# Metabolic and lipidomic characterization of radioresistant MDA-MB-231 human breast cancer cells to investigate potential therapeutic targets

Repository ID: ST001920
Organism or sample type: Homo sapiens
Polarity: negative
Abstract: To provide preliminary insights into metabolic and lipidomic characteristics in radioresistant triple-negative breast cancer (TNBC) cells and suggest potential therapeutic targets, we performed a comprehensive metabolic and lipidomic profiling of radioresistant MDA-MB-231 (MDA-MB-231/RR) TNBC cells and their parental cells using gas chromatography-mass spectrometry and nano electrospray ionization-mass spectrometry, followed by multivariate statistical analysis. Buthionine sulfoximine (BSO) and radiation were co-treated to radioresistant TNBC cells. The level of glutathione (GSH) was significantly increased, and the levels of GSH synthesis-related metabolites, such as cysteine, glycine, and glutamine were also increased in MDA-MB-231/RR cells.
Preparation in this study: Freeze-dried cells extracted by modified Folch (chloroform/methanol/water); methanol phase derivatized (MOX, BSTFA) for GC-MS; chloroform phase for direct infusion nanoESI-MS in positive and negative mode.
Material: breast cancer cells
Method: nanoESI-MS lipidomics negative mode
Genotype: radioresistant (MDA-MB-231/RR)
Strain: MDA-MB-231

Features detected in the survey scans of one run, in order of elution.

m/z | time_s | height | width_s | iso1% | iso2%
774.5 | 46 | 3.8e3 | 6 | - | -
886.7 | 46 | 6.7e3 | 3 | 88 | -
606.8 | 46 | 6.0e3 | 1 | - | -
556.5 | 46 | 3.9e3 | 6 | - | -
551.5 | 46 | 3.3e3 | 2 | - | -
626.3 | 47 | 3.7e3 | 7 | - | -
577.3 | 47 | 3.5e3 | 8 | - | -
1038.7 | 47 | 3.1e3 | 10 | - | -
549.2 | 47 | 3.1e3 | 3 | - | -
791.0 | 47 | 3.0e3 | 5 | - | -
721.5 | 47 | 3.0e3 | 6 | - | -
624.1 | 47 | 2.9e3 | 14 | - | -
804.2 | 47 | 2.7e3 | 1 | - | -
862.6 | 47 | 2.7e3 | 2 | - | -
596.5 | 47 | 5.1e3 | 2 | - | -
598.0 | 47 | 4.0e3 | 6 | - | -
594.9 | 47 | 4.2e3 | 2 | - | -
1038.8 | 47 | 3.2e3 | 6 | - | -
605.0 | 47 | 3.0e3 | 13 | - | -
834.6 | 47 | 4.0e3 | 6 | - | -
1040.4 | 47 | 3.6e3 | 7 | - | -
1040.9 | 47 | 3.4e3 | 5 | - | -
1062.7 | 47 | 3.1e3 | 16 | - | -
1037.6 | 47 | 2.9e3 | 6 | - | -
534.5 | 47 | 6.9e3 | 1 | - | -
718.8 | 47 | 4.7e3 | 1 | - | -
633.9 | 47 | 3.0e3 | 6 | - | -
1071.5 | 47 | 2.8e3 | 3 | - | -
561.9 | 47 | 7.0e3 | 3 | - | -
809.2 | 47 | 5.3e3 | 13 | 59 | -
569.2 | 47 | 3.2e3 | 2 | - | -
889.6 | 47 | 3.1e3 | 14 | - | -
778.5 | 47 | 2.9e3 | 3 | - | -
593.5 | 47 | 5.3e3 | 5 | - | -
511.2 | 47 | 4.3e3 | 2 | - | -
511.3 | 47 | 3.9e3 | 1 | - | -
1064.8 | 47 | 3.3e3 | 7 | - | -
591.2 | 47 | 3.3e3 | 15 | - | -
751.5 | 47 | 2.8e3 | 6 | - | -
749.6 | 47 | 3.8e3 | 4 | - | -
